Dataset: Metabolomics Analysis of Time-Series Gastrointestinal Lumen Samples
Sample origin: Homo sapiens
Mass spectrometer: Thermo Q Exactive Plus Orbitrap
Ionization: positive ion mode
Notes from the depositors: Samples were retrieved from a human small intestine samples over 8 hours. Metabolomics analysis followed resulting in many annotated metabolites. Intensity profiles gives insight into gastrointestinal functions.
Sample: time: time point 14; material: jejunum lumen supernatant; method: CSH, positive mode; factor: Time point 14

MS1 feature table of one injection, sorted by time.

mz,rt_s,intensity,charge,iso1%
403.2644,198,1.2e5,-,-
395.2159,198,3.5e5,-,-
655.4881,198,2.3e5,-,-
453.3022,198,1.9e5,-,-
283.2646,198,1.8e5,-,-
377.2681,198,1.4e5,-,-
489.3147,199,7.8e5,1,35
685.5384,199,7.6e5,-,-
397.2729,199,6.2e5,-,-
320.2573,199,5.4e5,1,22
300.1458,199,4.8e5,-,-
389.1991,199,4.5e5,1,26
336.2522,199,3.8e5,-,-
318.2417,199,2.7e5,-,-
187.0582,199,2.6e5,-,-
295.3005,199,2.6e5,-,-
506.3414,199,2.5e5,-,-
196.0954,199,1.8e5,-,-
294.2440,199,1.6e5,-,-
217.1057,199,1.4e5,-,-
572.3643,199,1.3e5,-,-
689.4989,199,1.3e5,-,-
296.2597,199,8.3e5,-,-
376.3436,199,7.9e5,1,18
280.2646,199,7.2e5,1,16
746.5994,199,5.2e5,-,-
803.5462,199,3.9e5,-,-
341.3065,199,3.8e5,1,26
298.3117,199,2.6e5,-,-
391.3159,199,2.6e5,-,-
312.3274,199,2.5e5,-,-
457.1869,199,2.3e5,-,-
534.3722,199,2.2e5,-,-
167.0347,199,2.0e5,-,-
450.3430,199,1.8e5,-,-
525.1743,199,1.6e5,-,-
765.5512,199,1.5e5,-,-
355.3219,199,1.4e5,-,-
391.4282,199,1.2e5,-,-
151.0970,200,1.8e5,-,-
121.0289,200,1.5e5,-,-
259.1485,200,6.5e5,-,-
214.0304,201,5.0e5,-,-
581.4044,201,3.8e5,1,37
214.0713,201,2.8e5,-,-
576.4490,201,1.3e5,1,42
214.1513,201,3.6e5,-,-
604.4816,201,2.9e5,-,-
343.3331,201,2.7e5,-,-
341.3177,201,1.7e5,-,-
565.3728,202,4.6e5,1,37
459.4171,202,1.6e5,-,-
297.2913,202,1.5e5,-,-
225.1969,202,1.4e5,-,-
381.3853,202,7.0e5,1,24
542.2965,202,3.8e5,1,31
358.3092,202,3.7e5,-,-
628.1974,202,2.2e5,-,-
196.1599,202,1.6e5,-,-
141.1391,202,1.2e5,-,-
135.1020,203,6.0e5,-,-
407.3147,203,5.7e5,1,21
210.0592,203,1.3e5,-,-
310.3115,204,2.2e5,-,-
196.1621,204,1.2e5,-,-
135.1020,204,5.6e5,1,8
214.0747,204,4.3e5,-,-
198.1774,205,2.7e5,-,-
180.1602,205,1.3e5,-,-
214.1456,205,5.6e5,-,-
507.3677,205,2.5e5,1,47
502.4120,205,1.9e5,-,-
540.8915,205,1.4e5,-,-
225.2101,205,1.4e5,-,-
530.4432,205,1.4e5,-,-
158.0353,205,1.2e5,-,-
198.1786,206,2.2e5,-,-
350.3067,206,6.0e5,1,25
214.1169,206,1.6e5,-,-
135.1021,207,6.7e5,-,-
701.6215,207,2.1e5,1,59
424.8985,207,1.4e5,-,-
180.1026,207,1.4e5,-,-
555.4395,208,4.2e5,-,-
549.3573,208,2.5e5,1,18
598.5060,208,2.4e5,-,-
236.1684,208,2.4e5,-,-
612.5226,208,2.1e5,-,-
493.3914,208,1.4e5,-,-
459.4177,208,1.3e5,-,-
214.1095,209,2.2e5,-,-
214.1130,210,2.1e5,-,-
454.2944,210,2.5e5,-,-
151.0971,210,2.4e5,-,-
471.2262,210,1.8e5,-,-
481.2553,210,6.1e5,-,-
819.5206,210,5.0e5,1,58
209.0813,210,4.8e5,-,-
123.0992,210,2.9e5,-,-
549.2432,210,2.9e5,-,-
191.0709,210,2.8e5,-,-
123.1018,210,2.2e5,-,-
200.8832,210,2.1e5,-,-
637.3719,210,1.3e5,-,-
261.1495,211,5.6e5,-,-
142.0043,211,4.0e5,-,-
140.9979,211,1.2e5,-,-
458.4222,212,7.6e5,1,33
472.4377,212,6.1e5,1,27
783.5778,212,5.0e5,-,-
394.3032,212,4.3e5,-,-
139.1235,213,6.6e5,-,-
142.0043,213,3.4e5,-,-
213.2288,213,1.4e5,-,-
214.9572,213,1.4e5,-,-
214.0347,213,7.0e5,-,-
220.9352,213,2.3e5,-,-
405.3855,214,4.5e5,-,-
461.4482,214,3.6e5,1,45
658.4447,214,2.0e5,-,-
447.4327,214,5.0e5,1,32
738.5093,214,3.0e5,1,64
210.0592,215,1.4e5,-,-
198.1966,215,1.3e5,-,-
391.3159,215,1.2e5,-,-
395.3148,215,2.3e5,-,-
472.9038,215,1.6e5,-,-
420.8865,215,2.0e5,-,-
478.1800,215,1.8e5,-,-
214.0645,215,1.4e5,-,-
488.8744,215,1.2e5,-,-
362.9277,216,3.8e5,-,-
352.8990,216,2.2e5,-,-
381.3000,217,1.2e5,-,-
430.9154,218,3.6e5,-,-
540.8916,218,1.6e5,-,-
214.0680,218,1.5e5,-,-
214.1095,219,2.6e5,-,-
278.8944,219,1.7e5,-,-
449.3249,219,1.5e5,-,-
180.1602,219,1.3e5,-,-
159.0272,220,1.2e5,-,-
214.1456,220,5.1e5,-,-
893.6502,221,1.7e5,-,-
424.8984,221,1.5e5,-,-
217.1058,221,1.4e5,-,-
407.3513,221,5.0e5,1,33
430.4272,221,4.2e5,1,30
597.4151,221,3.7e5,1,42
466.8868,221,1.6e5,-,-
196.1810,222,1.6e5,-,-
214.1170,222,1.2e5,-,-
214.0358,222,4.9e5,1,10
356.9108,222,2.5e5,-,-
294.9402,222,2.1e5,-,-
225.2101,222,1.5e5,-,-
781.5786,223,2.7e5,1,53
312.3274,223,7.8e5,1,21
214.9582,223,1.3e5,-,-
465.3580,223,1.2e5,-,-
214.0306,224,5.8e5,-,-
196.1622,224,1.5e5,-,-
534.3728,224,1.6e5,-,-
315.2115,224,1.4e5,-,-
359.3283,224,1.4e5,-,-
504.3620,224,5.7e5,1,42
405.3015,224,1.4e5,-,-
357.3014,224,1.4e5,-,-
459.3041,225,8.5e5,1,31
560.4250,225,7.7e5,1,40
441.3747,225,6.7e5,1,31
489.3148,225,4.6e5,1,25
320.2572,225,3.4e5,-,-
210.1108,225,3.3e5,-,-
590.4357,225,2.9e5,-,-
576.4198,225,2.8e5,-,-
422.2956,225,2.6e5,-,-
551.4260,225,2.4e5,-,-
672.5075,225,1.9e5,1,37
506.3411,225,1.8e5,-,-
196.1599,225,1.7e5,-,-
750.6045,225,1.5e5,-,-
280.1637,225,1.3e5,-,-
376.2990,225,6.0e5,1,16
355.3695,225,5.2e5,-,-
168.9165,225,4.3e5,-,-
282.2804,225,3.9e5,-,-
396.3964,225,3.0e5,-,-
214.1437,225,2.9e5,-,-
556.4594,225,2.8e5,-,-
168.9211,225,2.8e5,-,-
459.2024,225,2.7e5,-,-
241.1743,225,2.6e5,-,-
169.1675,225,2.2e5,-,-
196.0953,225,1.9e5,-,-
391.2561,225,1.9e5,-,-
411.4323,225,1.8e5,-,-
391.2144,225,1.8e5,-,-
297.2630,225,1.5e5,-,-
236.1685,226,8.4e5,1,9
280.2647,226,6.6e5,1,28
425.4481,226,4.2e5,1,31
568.4593,226,3.3e5,1,27
619.6163,226,1.8e5,-,-
439.4635,226,4.1e5,1,19
495.3670,226,2.5e5,-,-
336.2524,226,2.2e5,-,-
294.2441,226,2.0e5,-,-
218.9207,226,1.8e5,-,-
702.2160,226,1.7e5,1,36
121.0288,226,1.6e5,-,-
339.2909,226,1.3e5,-,-
135.1021,227,6.7e5,-,-
125.1078,227,3.6e5,-,-
304.1775,227,2.1e5,-,-
214.1129,227,1.9e5,-,-
352.2473,227,1.3e5,-,-
168.1236,227,1.2e5,-,-
158.9647,227,3.0e5,-,-
573.4149,227,2.9e5,1,48
596.4907,227,1.7e5,-,-
130.1617,227,1.3e5,-,-
419.3511,228,4.2e5,1,33
416.3750,228,3.0e5,-,-
430.9154,228,1.9e5,-,-
318.2415,228,1.8e5,-,-
198.1962,228,1.4e5,-,-
213.2284,228,1.3e5,-,-
243.9425,228,1.2e5,-,-
442.4271,228,8.1e5,1,29
319.3372,228,2.1e5,-,-
422.3281,228,2.2e5,-,-
196.1800,228,1.8e5,-,-
786.5340,228,1.6e5,-,-
805.6330,228,1.4e5,-,-
781.5795,229,6.3e5,1,48
810.5889,229,5.7e5,1,63
764.5520,229,3.8e5,1,53
808.5164,229,1.9e5,-,-
451.3414,229,1.9e5,-,-
833.6653,229,1.7e5,-,-
444.4065,229,1.5e5,-,-
784.4897,229,8.2e5,1,38
337.2750,229,5.9e5,1,24
785.5840,229,4.3e5,1,47
343.3332,229,2.9e5,-,-
722.5149,229,2.3e5,-,-
852.4778,229,2.3e5,-,-
827.6304,229,1.7e5,-,-
746.5415,229,1.4e5,-,-
841.6467,229,1.3e5,-,-
399.3486,229,1.2e5,-,-
842.4490,229,1.2e5,-,-
757.5524,230,2.9e5,1,50
359.3283,230,1.3e5,-,-
992.7443,230,1.5e5,1,80
214.0646,230,1.3e5,-,-
466.3814,230,1.2e5,-,-
409.3307,231,1.2e5,-,-
747.5910,231,1.3e5,-,-
435.3235,232,6.2e5,-,-
142.0043,232,3.1e5,-,-
803.5461,232,2.3e5,1,51
714.5099,232,1.3e5,-,-
585.4149,232,7.5e5,1,40
214.1511,232,4.1e5,-,-
997.6990,232,2.0e5,-,-
502.3462,233,3.6e5,1,36
589.4520,233,2.0e5,-,-
603.4677,233,1.9e5,-,-
547.4052,233,1.6e5,-,-
306.2805,233,5.8e5,1,24
920.4653,233,1.4e5,-,-
506.4225,234,5.3e5,1,34
297.2802,234,5.2e5,1,20
722.5143,234,2.6e5,1,38
135.1021,235,6.3e5,-,-
214.1169,235,1.3e5,-,-
356.9108,235,2.8e5,-,-
198.1964,235,1.3e5,-,-
278.8945,236,1.8e5,-,-
597.4151,236,1.3e5,-,-
520.4382,236,3.2e5,1,33
457.2731,236,1.4e5,-,-
214.1482,237,7.0e5,1,12
420.8867,237,2.2e5,-,-
294.9402,237,2.0e5,-,-
217.1057,237,1.3e5,-,-
430.9154,238,4.1e5,-,-
346.8823,238,1.4e5,-,-
180.1602,238,1.2e5,-,-
360.3251,238,1.6e5,1,22
196.1599,239,1.6e5,-,-
488.8744,239,1.6e5,-,-
252.0468,239,1.4e5,-,-
429.2418,239,5.9e5,1,30
803.5466,239,1.9e5,-,-
472.9040,239,1.8e5,-,-
466.8870,239,1.3e5,-,-
608.8794,239,1.3e5,-,-
198.1967,240,1.5e5,-,-
220.9352,240,2.3e5,-,-
534.8747,240,1.4e5,-,-
937.5832,240,1.8e5,1,53
540.8919,240,1.6e5,-,-
214.1128,241,1.3e5,-,-
962.6763,241,3.9e5,1,71
196.1810,241,1.8e5,-,-
214.1502,242,5.6e5,-,-
352.8991,242,2.4e5,-,-
210.0592,242,1.3e5,-,-
214.9576,243,1.5e5,-,-
729.5807,243,2.3e5,1,57
425.3796,244,1.2e5,-,-
198.1776,244,2.8e5,-,-
436.3292,244,1.9e5,-,-
488.4482,245,3.6e5,1,28
460.4170,245,1.8e5,-,-
989.7093,245,1.4e5,1,77
397.3844,245,8.7e5,1,30
475.4643,245,8.1e5,1,35
594.4753,245,7.5e5,1,43
433.4170,245,7.2e5,1,33
1175.8728,245,6.3e5,1,84
489.4797,245,6.2e5,1,47
667.4187,245,5.9e5,1,36
615.4049,245,3.8e5,1,38
449.3394,245,3.1e5,1,27
716.5691,245,2.7e5,1,35
796.5269,245,2.3e5,-,-
306.2806,245,2.0e5,-,-
313.2750,245,1.9e5,-,-
760.4893,245,1.8e5,-,-
698.5591,245,1.4e5,-,-
298.2754,245,1.3e5,-,-
214.1197,245,1.3e5,-,-
135.1021,246,5.9e5,-,-
214.1130,247,1.6e5,-,-
488.8747,247,1.2e5,-,-
484.4744,247,1.3e5,-,-
196.1622,248,1.5e5,-,-
214.1471,249,6.8e5,-,-
135.1021,249,6.0e5,1,11
562.4047,249,3.9e5,1,41
618.4675,249,3.6e5,1,34
517.3466,249,3.6e5,1,39
604.4514,249,3.4e5,1,40
559.3815,249,1.9e5,1,50
159.0272,249,1.3e5,-,-
738.5078,250,5.4e5,1,51
306.2805,250,4.8e5,1,21
760.4898,250,3.9e5,1,50
786.5055,250,3.0e5,1,44
698.5142,250,1.7e5,-,-
828.4771,250,1.7e5,1,53
744.5474,250,1.6e5,-,-
196.1804,250,1.5e5,-,-
761.5828,250,1.4e5,-,-
450.3594,250,1.3e5,-,-
214.0310,250,5.8e5,-,-
712.5541,250,4.4e5,1,51
142.0044,250,3.6e5,-,-
729.5798,250,1.7e5,1,40
339.2910,251,1.4e5,-,-
488.8745,252,1.2e5,-,-
196.1808,252,1.6e5,-,-
214.1498,253,5.6e5,-,-
214.0295,253,2.9e5,-,-
776.2370,253,1.3e5,1,72
135.1021,253,6.3e5,-,-
187.0625,253,3.2e5,-,-
764.5228,254,3.2e5,1,48
125.1079,254,3.2e5,-,-
854.4933,254,1.4e5,-,-
198.1963,254,1.3e5,-,-
308.2963,254,1.2e5,-,-
214.0337,254,6.9e5,-,-
225.2101,254,1.9e5,-,-
214.0645,254,1.4e5,-,-
214.0681,255,1.6e5,-,-
601.4462,256,5.9e5,1,30
430.2452,256,1.4e5,-,-
466.8871,256,1.3e5,-,-
214.1096,256,2.5e5,-,-
214.9538,256,1.3e5,-,-
213.2327,256,1.3e5,-,-
424.8985,257,1.6e5,-,-
352.8991,257,2.1e5,-,-
540.8918,257,1.7e5,-,-
214.1162,258,1.5e5,-,-
214.1450,258,5.4e5,-,-
214.1062,258,4.2e5,-,-
159.0273,258,1.3e5,-,-
869.6516,258,4.3e5,1,66
180.1026,258,1.4e5,-,-
340.3588,259,4.8e5,1,23
615.3481,259,4.5e5,-,-
496.3502,259,3.9e5,-,-
318.2419,259,1.9e5,-,-
751.3230,259,1.9e5,-,-
